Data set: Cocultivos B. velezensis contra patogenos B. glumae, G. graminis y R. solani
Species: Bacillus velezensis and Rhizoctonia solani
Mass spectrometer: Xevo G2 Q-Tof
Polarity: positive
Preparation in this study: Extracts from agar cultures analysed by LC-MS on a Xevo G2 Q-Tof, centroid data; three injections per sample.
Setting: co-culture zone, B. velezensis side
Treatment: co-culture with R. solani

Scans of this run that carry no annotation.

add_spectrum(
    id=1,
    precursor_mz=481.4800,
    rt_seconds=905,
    peakList={88.0791: 33, 212.2425: 2, 240.2377: 100, 241.2417: 14, 242.2531: 33, 243.2603: 5, 252.2390: 2}
)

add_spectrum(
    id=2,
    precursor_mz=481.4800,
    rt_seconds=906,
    peakList={88.0789: 29, 240.2378: 100, 241.2411: 13, 242.2528: 31, 243.2553: 5, 252.2385: 3}
)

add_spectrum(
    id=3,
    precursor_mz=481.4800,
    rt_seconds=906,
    peakList={88.0791: 24, 89.0812: 2, 212.2422: 2, 240.2378: 100, 241.2410: 12, 242.2529: 29, 243.2580: 4}
)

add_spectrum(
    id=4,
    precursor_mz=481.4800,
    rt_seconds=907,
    peakList={88.0790: 30, 212.2407: 5, 240.2379: 100, 241.2403: 14, 242.2540: 32, 243.2555: 4}
)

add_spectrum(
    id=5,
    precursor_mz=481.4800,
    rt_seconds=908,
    peakList={88.0790: 22, 240.2374: 100, 241.2417: 12, 242.2518: 34, 243.2585: 3, 252.2327: 2}
)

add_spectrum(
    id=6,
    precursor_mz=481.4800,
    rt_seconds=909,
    peakList={88.0785: 24, 240.2379: 100, 241.2404: 11, 242.2522: 36, 243.2576: 3}
)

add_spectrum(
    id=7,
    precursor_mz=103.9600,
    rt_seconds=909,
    peakList={62.0165: 16, 65.0421: 60, 67.0439: 26, 67.0590: 23, 77.0427: 17, 80.0557: 26, 92.0515: 100, 93.0615: 63, 94.0682: 15}
)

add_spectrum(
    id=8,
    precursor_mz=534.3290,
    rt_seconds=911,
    peakList={170.0163: 9, 171.0237: 4, 172.0322: 5, 211.0471: 5, 223.0452: 6, 224.0539: 6, 252.0847: 4, 278.0994: 4, 320.1500: 69, 321.1536: 9, 322.1486: 25, 330.1340: 6, 332.1497: 100, 333.1529: 17, 334.1485: 37, 366.1383: 33, 367.1410: 6, 368.1360: 16}
)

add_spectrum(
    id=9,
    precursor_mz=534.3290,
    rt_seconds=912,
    peakList={170.0157: 10, 171.0231: 5, 172.0345: 5, 210.0377: 4, 223.0454: 6, 224.0533: 5, 225.0713: 5, 252.0851: 4, 320.1496: 62, 321.1521: 9, 322.1479: 22, 330.1325: 6, 332.1490: 100, 333.1526: 18, 334.1481: 38, 366.1377: 34, 367.1421: 7, 368.1359: 17}
)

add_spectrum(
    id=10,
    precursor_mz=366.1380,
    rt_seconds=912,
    peakList={95.0883: 45, 107.0899: 31, 115.9600: 39, 116.9815: 53, 117.9866: 35, 133.1054: 52, 157.0121: 40, 170.0196: 52, 171.0104: 37, 171.0200: 35, 172.0001: 33, 172.0321: 39, 223.0435: 32, 225.0482: 63, 227.0723: 46, 326.9817: 39, 332.1454: 100, 334.1408: 34}
)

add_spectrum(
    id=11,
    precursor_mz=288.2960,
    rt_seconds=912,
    peakList={70.0674: 33, 86.0573: 6, 88.0774: 100, 89.0844: 4, 91.0497: 5, 102.0945: 21, 103.0998: 4, 105.0738: 7, 106.0672: 4, 106.0892: 46, 107.0848: 7, 112.1180: 6, 150.0701: 3, 168.9715: 4, 222.9402: 8, 242.2504: 3, 270.2776: 17, 288.2982: 59}
)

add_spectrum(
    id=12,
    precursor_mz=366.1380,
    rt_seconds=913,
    peakList={91.0610: 25, 105.0718: 21, 107.0887: 37, 115.9599: 34, 140.9791: 26, 157.0079: 100, 169.0037: 31, 171.0077: 22, 171.0251: 29, 172.0323: 31, 174.0363: 27, 210.0422: 80, 211.0537: 26, 223.0408: 29, 269.0844: 23, 320.1499: 29, 326.9602: 27, 332.1478: 55}
)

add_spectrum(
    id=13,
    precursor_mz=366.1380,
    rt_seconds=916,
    peakList={105.0721: 42, 107.0890: 31, 115.9613: 24, 117.9586: 32, 117.9887: 22, 140.9791: 22, 150.9413: 22, 154.9975: 33, 157.0139: 36, 170.0171: 100, 171.0112: 25, 172.0123: 28, 213.0496: 22, 224.0557: 30, 225.0775: 25, 320.1557: 28, 331.1382: 27, 332.1510: 60}
)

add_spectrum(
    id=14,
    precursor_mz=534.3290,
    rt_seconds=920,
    peakList={170.0162: 10, 171.0232: 4, 172.0265: 7, 223.0479: 5, 224.0553: 4, 225.0722: 4, 252.0864: 5, 253.0940: 3, 254.0970: 5, 320.1494: 18, 322.1487: 6, 330.1349: 8, 332.1498: 100, 333.1532: 17, 334.1493: 41, 366.1390: 26, 367.1421: 5, 368.1379: 12}
)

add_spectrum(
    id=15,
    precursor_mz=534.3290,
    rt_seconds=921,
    peakList={170.0166: 10, 171.0219: 5, 172.0328: 4, 223.0462: 4, 224.0554: 4, 252.0857: 5, 253.0935: 4, 254.0974: 4, 320.1494: 13, 322.1477: 5, 330.1358: 6, 332.1496: 100, 333.1534: 17, 334.1488: 38, 335.1516: 4, 366.1384: 26, 367.1406: 4, 368.1353: 9}
)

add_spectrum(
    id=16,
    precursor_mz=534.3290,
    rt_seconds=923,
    peakList={170.0154: 9, 171.0203: 3, 223.0453: 5, 224.0545: 5, 225.0699: 4, 252.0877: 5, 253.0942: 4, 254.0952: 5, 320.1498: 9, 322.1480: 3, 330.1353: 7, 332.1493: 100, 333.1524: 18, 334.1487: 39, 335.1505: 4, 366.1378: 24, 367.1418: 4, 368.1363: 9}
)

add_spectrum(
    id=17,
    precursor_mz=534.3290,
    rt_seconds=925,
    peakList={170.0168: 9, 171.0243: 3, 172.0351: 3, 223.0462: 5, 224.0542: 4, 252.0860: 5, 253.0935: 4, 254.0954: 4, 305.1352: 3, 320.1501: 8, 330.1349: 5, 332.1499: 100, 333.1534: 16, 334.1500: 36, 335.1526: 3, 366.1389: 22, 367.1417: 3, 368.1364: 8}
)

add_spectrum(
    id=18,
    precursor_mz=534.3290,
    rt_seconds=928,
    peakList={170.0169: 7, 223.0469: 5, 224.0548: 4, 252.0851: 5, 253.0928: 4, 254.0960: 4, 282.2848: 3, 305.1325: 3, 320.1487: 6, 322.1464: 4, 330.1328: 8, 332.1495: 100, 333.1524: 14, 334.1494: 34, 335.1519: 4, 366.1383: 15, 367.1400: 3, 368.1367: 7}
)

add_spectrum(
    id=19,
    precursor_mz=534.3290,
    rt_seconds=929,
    peakList={170.0173: 6, 223.0460: 2, 224.0493: 2, 225.0538: 3, 252.0886: 5, 253.0929: 5, 254.0915: 4, 278.1017: 3, 282.2821: 4, 305.1369: 4, 320.1497: 7, 330.1361: 4, 332.1490: 100, 333.1523: 15, 334.1487: 32, 335.1512: 4, 366.1384: 14, 368.1360: 6}
)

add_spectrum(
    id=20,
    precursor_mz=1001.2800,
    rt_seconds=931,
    peakList={342.0148: 1, 343.0195: 1, 693.4658: 1, 848.4794: 1, 848.6395: 1, 849.4843: 1, 999.7355: 1, 1001.2794: 100}
)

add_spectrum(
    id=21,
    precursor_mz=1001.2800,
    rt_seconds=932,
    peakList={283.0565: 1, 305.2380: 1, 385.2772: 1, 677.4751: 1, 693.4655: 1, 848.4340: 1, 848.4572: 1, 848.4848: 1, 849.4952: 1, 999.7543: 2, 1001.2789: 100}
)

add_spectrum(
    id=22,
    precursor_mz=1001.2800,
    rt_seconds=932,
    peakList={347.2252: 1, 520.4235: 1, 693.4751: 2, 771.2048: 1, 848.4789: 1, 999.7383: 1, 1001.2788: 100}
)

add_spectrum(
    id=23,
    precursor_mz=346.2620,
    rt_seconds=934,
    peakList={105.0791: 1, 108.0041: 1, 109.0135: 4, 117.0616: 3, 136.0272: 3, 148.0233: 1, 149.0332: 43, 150.0395: 9, 151.0359: 1, 162.0410: 21, 163.0451: 3, 176.0541: 2, 268.0699: 1, 346.2630: 100}
)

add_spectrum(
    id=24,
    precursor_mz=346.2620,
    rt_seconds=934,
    peakList={109.0125: 4, 136.0245: 3, 148.0271: 2, 149.0331: 42, 150.0389: 9, 151.0279: 1, 162.0406: 24, 163.0453: 5, 176.0526: 2, 346.2635: 100}
)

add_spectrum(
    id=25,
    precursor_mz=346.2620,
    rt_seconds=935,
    peakList={109.0137: 2, 117.0585: 1, 136.0237: 3, 148.0254: 1, 149.0330: 47, 150.0409: 11, 151.0301: 2, 162.0421: 26, 163.0470: 6, 176.0576: 1, 346.2635: 100}
)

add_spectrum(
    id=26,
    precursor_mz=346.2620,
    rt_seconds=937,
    peakList={108.0075: 1, 109.0148: 3, 109.0246: 1, 110.0199: 1, 136.0238: 3, 148.0211: 2, 149.0328: 36, 150.0395: 5, 151.0352: 2, 162.0406: 20, 163.0470: 6, 168.9853: 1, 176.0580: 3, 211.0102: 1, 219.1039: 1, 346.2621: 100}
)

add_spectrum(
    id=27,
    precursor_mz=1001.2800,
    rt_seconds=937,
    peakList={235.8347: 1, 267.0089: 1, 357.0713: 1, 848.4702: 1, 849.4827: 1, 982.1711: 1, 999.7333: 1, 999.7784: 1, 1001.2789: 100}
)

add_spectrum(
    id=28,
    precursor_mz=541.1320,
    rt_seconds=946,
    peakList={541.1301: 100, 541.1942: 1}
)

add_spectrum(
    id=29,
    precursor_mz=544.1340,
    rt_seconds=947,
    peakList={543.1283: 100, 544.1278: 65}
)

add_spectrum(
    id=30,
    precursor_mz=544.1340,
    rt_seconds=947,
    peakList={543.0631: 1, 543.1293: 100, 543.1978: 1, 544.1276: 59}
)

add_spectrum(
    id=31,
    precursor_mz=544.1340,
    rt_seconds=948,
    peakList={543.1285: 100, 544.1290: 59}
)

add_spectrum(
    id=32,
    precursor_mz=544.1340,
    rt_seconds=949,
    peakList={543.1288: 100, 543.4191: 1, 544.1282: 59}
)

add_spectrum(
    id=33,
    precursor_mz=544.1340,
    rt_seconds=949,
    peakList={543.1290: 100, 544.1293: 61}
)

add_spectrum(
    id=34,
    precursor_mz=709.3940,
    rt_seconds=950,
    peakList={90.0593: 33, 173.0906: 100, 187.0510: 54, 191.1137: 52, 208.1432: 48, 210.0330: 35, 293.2608: 41, 473.3228: 44, 484.2718: 72, 485.3175: 55, 494.3124: 36, 514.0902: 48, 529.2698: 38, 582.7933: 48, 592.4312: 38, 632.8077: 39, 678.3596: 39, 697.9442: 51}
)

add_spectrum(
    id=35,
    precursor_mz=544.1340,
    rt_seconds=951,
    peakList={543.1292: 100, 544.1295: 64}
)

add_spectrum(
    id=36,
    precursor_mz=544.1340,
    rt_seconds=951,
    peakList={543.1293: 100, 544.1290: 61}
)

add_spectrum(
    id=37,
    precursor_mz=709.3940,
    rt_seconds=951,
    peakList={157.0081: 37, 187.1506: 35, 226.0571: 54, 282.2710: 83, 331.2115: 45, 377.1284: 35, 441.7632: 54, 464.7162: 35, 470.3086: 39, 480.2725: 45, 499.3488: 40, 510.3026: 57, 526.2306: 35, 528.2859: 70, 610.3095: 41, 618.4879: 100, 624.2845: 39, 633.3360: 40}
)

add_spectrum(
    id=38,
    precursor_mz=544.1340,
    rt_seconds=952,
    peakList={543.1282: 100, 544.1289: 62}
)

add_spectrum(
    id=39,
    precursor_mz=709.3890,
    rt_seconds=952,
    peakList={172.0338: 36, 226.0953: 41, 267.0412: 37, 295.1402: 45, 305.1174: 38, 307.1576: 43, 319.0352: 52, 429.2765: 39, 455.3376: 93, 471.2907: 66, 482.2794: 59, 484.2843: 57, 487.2909: 52, 488.2989: 38, 493.2859: 66, 495.3488: 80, 528.2812: 100, 559.4233: 69}
)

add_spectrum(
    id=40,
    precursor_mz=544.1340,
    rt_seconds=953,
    peakList={543.1288: 100, 543.3215: 1, 544.1295: 52}
)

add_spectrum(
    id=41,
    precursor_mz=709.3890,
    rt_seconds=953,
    peakList={221.0999: 56, 225.0714: 78, 248.9948: 33, 262.2579: 78, 281.1107: 52, 305.3733: 35, 337.1809: 33, 401.6576: 38, 429.2739: 43, 482.3030: 100, 485.2907: 33, 486.2982: 36, 492.2690: 40, 522.3607: 35, 537.3101: 36, 611.8388: 47, 619.4640: 37, 672.8687: 59}
)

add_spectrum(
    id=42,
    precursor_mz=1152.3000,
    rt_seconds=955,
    peakList={1151.2991: 82, 1152.2993: 100}
)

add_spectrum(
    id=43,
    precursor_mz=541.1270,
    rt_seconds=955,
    peakList={541.1298: 100, 541.1880: 1}
)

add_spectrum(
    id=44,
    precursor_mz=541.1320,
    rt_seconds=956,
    peakList={285.0559: 1, 541.1298: 100}
)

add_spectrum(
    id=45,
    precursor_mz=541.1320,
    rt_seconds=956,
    peakList={92.0601: 1, 541.1292: 100}
)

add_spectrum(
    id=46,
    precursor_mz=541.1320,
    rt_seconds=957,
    peakList={207.0205: 2, 331.2026: 1, 513.3260: 1, 541.1301: 100}
)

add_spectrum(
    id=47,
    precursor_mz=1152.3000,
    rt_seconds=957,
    peakList={1151.2981: 80, 1152.2977: 100}
)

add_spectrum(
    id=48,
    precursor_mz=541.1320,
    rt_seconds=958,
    peakList={198.0492: 2, 202.0609: 1, 268.0626: 1, 268.1148: 1, 330.8127: 1, 541.1291: 100}
)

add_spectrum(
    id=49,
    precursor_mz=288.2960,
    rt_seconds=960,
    peakList={70.0676: 22, 71.0758: 6, 71.0851: 6, 88.0801: 100, 102.1021: 10, 106.0907: 91, 123.0995: 7, 149.0993: 6, 171.0827: 7, 178.9655: 6, 224.9583: 6, 240.9648: 6, 244.2657: 7, 248.9875: 6, 250.9764: 10, 253.7566: 8, 271.3006: 7, 288.2970: 28}
)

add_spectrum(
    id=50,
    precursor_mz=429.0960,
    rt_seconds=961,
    peakList={73.0504: 4, 144.9904: 3, 147.0066: 3, 147.0683: 14, 149.0476: 7, 159.0086: 7, 161.0243: 5, 171.0175: 4, 173.0249: 6, 213.0755: 24, 214.0733: 11, 214.0873: 5, 215.0735: 100, 216.0732: 9, 226.0682: 9, 227.0743: 23, 261.0627: 12, 324.9999: 5}
)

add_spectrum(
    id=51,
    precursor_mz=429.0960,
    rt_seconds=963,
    peakList={73.0497: 7, 95.0907: 7, 147.0698: 9, 149.0484: 7, 159.0093: 8, 161.0158: 4, 173.0253: 7, 213.0726: 18, 214.0778: 15, 215.0729: 100, 216.0689: 6, 225.0773: 5, 226.0687: 6, 227.0732: 20, 261.0593: 10, 324.9933: 13, 341.0264: 8, 384.2491: 4}
)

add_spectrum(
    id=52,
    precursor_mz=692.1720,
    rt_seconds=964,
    peakList={481.2715: 15, 493.2711: 16, 527.2619: 27, 690.1592: 1, 692.1682: 100}
)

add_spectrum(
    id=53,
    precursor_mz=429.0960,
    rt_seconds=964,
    peakList={73.0509: 12, 105.0746: 5, 147.0711: 28, 148.0710: 6, 149.0500: 11, 161.0233: 18, 171.0170: 4, 173.0324: 5, 213.0733: 30, 214.0793: 23, 215.0729: 100, 216.0736: 5, 216.0872: 6, 226.0801: 9, 227.0725: 21, 261.0548: 4, 324.9924: 10, 325.9913: 5}
)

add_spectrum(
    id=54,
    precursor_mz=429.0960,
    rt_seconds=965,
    peakList={73.0475: 22, 91.0586: 8, 147.0686: 25, 149.0527: 12, 159.0162: 7, 161.0270: 6, 171.0096: 6, 173.0278: 12, 213.0734: 37, 214.0789: 15, 215.0729: 100, 216.0771: 6, 225.0706: 14, 227.0747: 17, 228.0781: 6, 261.0610: 11, 324.9920: 18, 341.0255: 10}
)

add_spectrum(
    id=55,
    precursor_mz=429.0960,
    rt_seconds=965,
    peakList={73.0478: 8, 95.0903: 5, 107.0904: 7, 144.9921: 6, 147.0720: 17, 149.0484: 17, 161.0266: 8, 171.0186: 6, 173.0307: 6, 213.0783: 34, 214.0811: 14, 215.0727: 100, 215.0971: 6, 216.0751: 6, 225.0738: 10, 226.0750: 5, 227.0790: 16, 261.0627: 9}
)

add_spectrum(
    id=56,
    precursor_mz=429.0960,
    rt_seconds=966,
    peakList={73.0508: 18, 91.0566: 8, 93.0730: 7, 147.0061: 5, 147.0644: 5, 149.0496: 15, 159.0112: 12, 161.0251: 14, 173.0252: 11, 213.0571: 6, 213.0770: 23, 214.0777: 21, 215.0742: 100, 216.0741: 8, 227.0720: 23, 228.0747: 7, 261.0598: 13, 324.9930: 15}
)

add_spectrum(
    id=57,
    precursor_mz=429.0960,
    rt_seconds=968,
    peakList={73.0505: 18, 81.0754: 7, 93.0746: 7, 95.0871: 6, 107.0842: 6, 147.0712: 32, 149.0477: 12, 159.0111: 8, 159.0280: 11, 161.0240: 11, 173.0197: 34, 213.0751: 33, 214.0784: 33, 215.0740: 100, 216.0750: 8, 227.0706: 44, 261.0616: 18, 326.9937: 14}
)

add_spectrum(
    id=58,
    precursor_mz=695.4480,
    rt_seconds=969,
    peakList={224.0538: 7, 225.0652: 3, 278.1012: 4, 332.1476: 2, 386.1959: 3, 481.2711: 55, 482.2770: 15, 483.2708: 18, 484.2753: 3, 493.2713: 86, 494.2787: 29, 495.2714: 28, 496.2766: 5, 527.2601: 100, 528.2661: 36, 529.2603: 45, 530.2631: 7}
)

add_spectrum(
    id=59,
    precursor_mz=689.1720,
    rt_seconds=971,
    peakList={689.1695: 100}
)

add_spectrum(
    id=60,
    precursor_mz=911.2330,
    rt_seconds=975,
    peakList={696.4404: 2, 697.4521: 1, 708.4346: 4, 709.4114: 1, 709.4501: 2, 710.4424: 2, 711.4514: 1, 742.4269: 19, 743.4286: 14, 744.4306: 11, 745.4341: 3, 911.2275: 100}
)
